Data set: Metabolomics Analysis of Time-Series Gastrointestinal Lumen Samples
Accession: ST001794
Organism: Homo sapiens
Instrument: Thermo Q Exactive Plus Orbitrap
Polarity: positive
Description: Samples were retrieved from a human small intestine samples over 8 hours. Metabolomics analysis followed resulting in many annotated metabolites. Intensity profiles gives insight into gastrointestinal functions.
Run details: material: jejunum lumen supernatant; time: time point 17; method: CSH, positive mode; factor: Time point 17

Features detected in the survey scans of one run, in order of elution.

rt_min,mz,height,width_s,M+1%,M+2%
12.26,122.097,1.3e5,9,-,-
12.27,287.180,1.6e5,7,-,-
12.27,258.128,1.4e5,17,-,-
12.29,170.118,1.7e5,4,-,-
12.29,201.059,1.6e5,3,-,-
12.29,209.081,1.2e5,9,-,-
12.30,241.223,2.4e5,29,-,-
12.30,228.233,1.5e5,10,-,-
12.30,282.223,1.3e5,10,-,-
12.30,468.816,1.3e5,7,-,-
12.31,206.895,1.5e5,6,-,-
12.31,299.307,1.2e5,6,-,-
12.31,214.958,2.1e5,7,-,-
12.32,172.134,1.6e5,6,-,-
12.32,402.826,1.5e5,5,-,-
12.33,385.381,5.2e5,37,-,-
12.33,227.207,4.0e5,38,-,-
12.33,298.275,3.8e5,55,-,-
12.33,213.192,2.2e5,24,-,-
12.33,371.365,1.9e5,2,-,-
12.33,123.099,1.9e5,38,-,-
12.33,400.829,1.3e5,14,-,-
12.33,536.804,1.2e5,6,-,-
12.34,218.085,2.5e5,30,-,-
12.34,214.068,2.3e5,5,-,-
12.34,210.059,2.1e5,18,-,-
12.34,372.321,1.4e5,4,-,-
12.34,302.199,1.4e5,11,-,-
12.34,342.312,1.2e5,5,-,-
12.34,183.195,1.1e5,6,-,-
12.35,195.187,3.6e5,39,-,-
12.35,367.337,3.5e5,2,-,-
12.35,294.244,3.3e5,46,-,-
12.35,291.244,2.8e5,34,-,-
12.35,535.457,1.6e5,4,-,-
12.35,1048.953,1.5e5,1,-,-
12.35,1047.950,1.3e5,3,-,-
12.35,457.438,1.3e5,5,-,-
12.35,383.365,7.6e5,45,29,-
12.35,239.226,7.4e5,37,-,-
